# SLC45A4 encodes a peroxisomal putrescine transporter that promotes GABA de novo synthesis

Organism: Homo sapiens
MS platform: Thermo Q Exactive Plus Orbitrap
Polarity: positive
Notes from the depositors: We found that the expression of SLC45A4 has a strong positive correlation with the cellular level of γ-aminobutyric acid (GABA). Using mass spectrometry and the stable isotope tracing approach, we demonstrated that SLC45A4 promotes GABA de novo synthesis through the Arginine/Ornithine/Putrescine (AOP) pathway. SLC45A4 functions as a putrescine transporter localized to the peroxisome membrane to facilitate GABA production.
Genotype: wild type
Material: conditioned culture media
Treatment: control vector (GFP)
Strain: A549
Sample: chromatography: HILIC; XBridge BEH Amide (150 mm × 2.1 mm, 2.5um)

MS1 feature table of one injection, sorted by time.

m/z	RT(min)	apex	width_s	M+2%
169.126	1.43	5.3e4	40	-
227.991	1.43	5.3e4	22	-
407.262	1.43	4.6e4	9	-
201.997	1.43	4.4e4	3	-
186.043	1.43	4.4e4	11	-
209.969	1.43	4.2e4	10	-
216.028	1.43	4.2e4	22	-
141.983	1.44	7.2e4	24	-
138.030	1.44	4.0e4	4	-
143.118	1.45	5.5e4	43	-
339.018	1.45	5.2e4	9	-
223.008	1.45	4.9e4	12	-
128.954	1.45	1.4e5	19	-
358.207	1.45	1.2e5	20	-
218.034	1.45	1.2e5	18	-
564.359	1.45	7.4e4	19	-
213.153	1.45	4.2e4	2	-
226.073	1.45	3.9e4	6	-
161.165	1.45	3.8e4	7	-
135.176	1.46	9.2e4	16	-
260.044	1.46	7.7e4	14	-
214.988	1.47	1.5e5	13	-
270.155	1.47	1.5e5	25	-
186.996	1.47	7.8e4	19	-
402.233	1.47	7.2e4	22	-
160.076	1.47	7.2e4	23	-
257.179	1.47	5.4e4	28	-
134.118	1.47	5.2e4	21	-
180.102	1.47	1.5e5	25	-
215.223	1.47	8.6e4	17	-
177.143	1.47	5.0e4	17	-
188.128	1.47	4.1e4	36	-
218.108	1.47	4.1e4	11	-
150.190	1.47	3.9e4	5	-
252.171	1.48	5.7e4	22	-
267.144	1.48	4.8e4	44	-
613.359	1.48	4.0e4	2	-
174.113	1.48	3.8e4	29	-
231.084	1.49	1.4e5	27	-
156.088	1.49	9.1e4	22	-
192.123	1.49	3.8e4	7	-
314.181	1.49	1.5e5	25	-
265.177	1.49	1.4e5	20	-
219.110	1.49	1.1e5	22	-
127.123	1.49	8.8e4	26	-
100.051	1.49	5.4e4	28	-
560.328	1.49	4.9e4	15	-
723.513	1.50	5.6e4	16	-
685.436	1.50	4.7e4	11	-
180.095	1.50	4.2e4	30	-
635.372	1.50	3.9e4	4	-
202.144	1.50	3.9e4	35	-
191.091	1.50	3.8e4	28	-
141.066	1.50	3.8e4	10	-
224.128	1.51	6.9e4	22	-
111.067	1.51	5.3e4	31	-
96.056	1.51	4.4e4	31	-
226.165	1.51	5.1e4	18	-
553.913	1.51	4.2e4	12	-
100.087	1.52	7.8e4	25	-
146.019	1.52	5.5e4	24	-
141.102	1.53	4.4e4	25	-
158.165	1.53	1.8e5	22	-
256.014	1.53	4.9e4	12	-
591.346	1.53	4.0e4	11	-
116.046	1.53	3.7e4	31	-
280.954	1.54	7.1e4	19	-
335.181	1.54	5.4e4	43	-
354.264	1.54	4.4e4	34	-
103.132	1.55	6.4e4	33	-
573.936	1.55	7.3e4	10	-
214.998	1.55	5.7e4	18	-
392.288	1.55	4.6e4	33	-
161.165	1.55	4.3e4	9	-
516.302	1.55	3.8e4	17	-
614.939	1.56	1.0e5	11	-
597.912	1.56	8.7e4	10	-
124.097	1.56	4.1e4	24	-
90.055	1.56	3.9e4	24	-
588.959	1.57	9.5e4	11	-
164.203	1.57	3.9e4	18	-
647.459	1.57	3.8e4	16	-
604.354	1.57	4.7e4	17	-
595.934	1.57	4.2e4	5	-
578.906	1.58	1.6e5	9	-
619.882	1.58	6.8e4	9	-
535.883	1.58	6.6e4	10	-
210.097	1.58	4.1e4	24	-
75.045	1.58	8.5e4	21	-
256.024	1.58	6.7e4	22	-
121.040	1.59	4.5e4	23	-
224.979	1.60	3.8e4	19	-
158.096	1.61	4.6e4	173	-
120.056	1.64	4.4e4	31	-
192.945	1.71	4.2e4	13	-
197.968	1.71	3.7e4	19	-
213.160	1.73	4.0e4	28	-
266.971	1.74	4.1e4	17	-
205.143	1.74	5.8e4	33	-
163.983	1.78	4.3e4	22	-
393.297	1.79	4.5e4	21	-
269.016	1.81	1.4e5	21	-
254.005	1.83	1.7e5	21	-
232.023	1.85	9.0e4	92	-
338.108	1.86	4.3e4	21	-
247.034	1.86	1.3e5	21	-
295.158	1.88	4.2e4	20	-
264.060	1.89	1.1e5	21	-
242.100	1.89	6.0e4	73	-
438.379	1.89	5.6e4	41	-
129.018	1.91	6.4e4	25	-
287.100	1.91	7.3e4	14	-
281.171	1.92	1.3e5	14	-
131.118	1.92	1.2e5	23	-
115.095	1.92	5.2e4	9	-
226.055	1.92	4.3e4	14	-
308.280	1.92	1.2e5	58	-
299.110	1.92	1.1e5	96	-
309.227	1.92	9.2e4	18	-
259.105	1.92	8.4e4	16	-
164.079	1.92	6.8e4	53	-
278.131	1.92	6.7e4	23	-
199.073	1.92	6.5e4	13	-
392.264	1.92	6.3e4	12	-
82.053	1.92	5.8e4	229	-
488.395	1.92	5.0e4	28	-
267.172	1.92	4.6e4	21	-
400.254	1.92	4.5e4	11	-
237.159	1.92	4.0e4	6	-
316.321	1.92	3.9e4	18	-
365.136	1.93	1.7e5	90	-
406.280	1.93	1.1e5	14	-
243.064	1.93	8.3e4	9	-
117.091	1.93	7.7e4	18	-
185.081	1.93	7.0e4	25	-
239.089	1.93	7.0e4	26	-
310.222	1.93	6.4e4	22	-
101.060	1.93	6.2e4	32	-
210.041	1.93	6.1e4	15	-
350.326	1.93	5.4e4	32	-
399.178	1.93	5.3e4	95	-
238.165	1.93	5.2e4	22	-
326.217	1.93	4.7e4	10	-
270.073	1.93	4.4e4	18	-
217.083	1.93	3.8e4	7	-
183.051	1.93	3.8e4	36	-
296.100	1.94	1.8e5	15	-
259.154	1.94	1.5e5	27	-
103.087	1.94	1.4e5	8	-
237.144	1.94	1.1e5	12	-
284.331	1.94	1.1e5	7	-
402.117	1.94	1.1e5	15	-
194.154	1.94	9.2e4	21	-
242.284	1.94	7.1e4	8	-
166.098	1.94	7.1e4	17	-
203.092	1.94	6.9e4	22	-
301.056	1.94	6.4e4	21	-
264.144	1.94	5.5e4	11	-
394.353	1.94	5.5e4	40	-
214.036	1.94	5.1e4	12	-
482.405	1.94	5.0e4	20	-
306.264	1.94	4.5e4	13	-
237.169	1.94	4.3e4	10	-
291.253	1.94	4.0e4	17	-
183.077	1.94	4.0e4	13	-
324.274	1.94	4.0e4	19	-
266.160	1.94	3.8e4	19	-
123.117	1.94	3.8e4	17	-
325.197	1.94	9.9e4	12	-
279.074	1.94	9.3e4	17	-
157.050	1.94	8.6e4	30	-
368.425	1.94	8.5e4	10	-
326.254	1.94	8.1e4	25	-
270.279	1.94	5.9e4	20	-
267.195	1.94	5.8e4	21	-
204.102	1.94	5.2e4	12	-
278.211	1.94	4.5e4	17	-
207.124	1.94	4.3e4	24	-
293.196	1.94	4.3e4	21	-
381.117	1.94	4.3e4	2	-
250.180	1.94	3.7e4	12	-
237.196	1.95	1.3e5	16	-
206.067	1.95	6.5e4	19	-
282.191	1.95	6.3e4	17	-
240.087	1.95	5.2e4	11	-
220.118	1.95	5.2e4	12	-
396.128	1.95	5.1e4	3	-
386.073	1.95	5.0e4	7	-
123.081	1.95	4.6e4	16	-
247.154	1.95	4.3e4	14	-
366.139	1.95	3.9e4	23	-
304.285	1.95	1.3e5	6	-
294.206	1.95	1.1e5	17	-
138.030	1.95	8.9e4	9	-
192.123	1.95	8.6e4	6	-
238.180	1.95	7.2e4	29	-
179.128	1.95	5.8e4	8	-
304.300	1.95	5.4e4	9	-
168.138	1.95	5.4e4	15	-
198.149	1.95	4.8e4	12	-
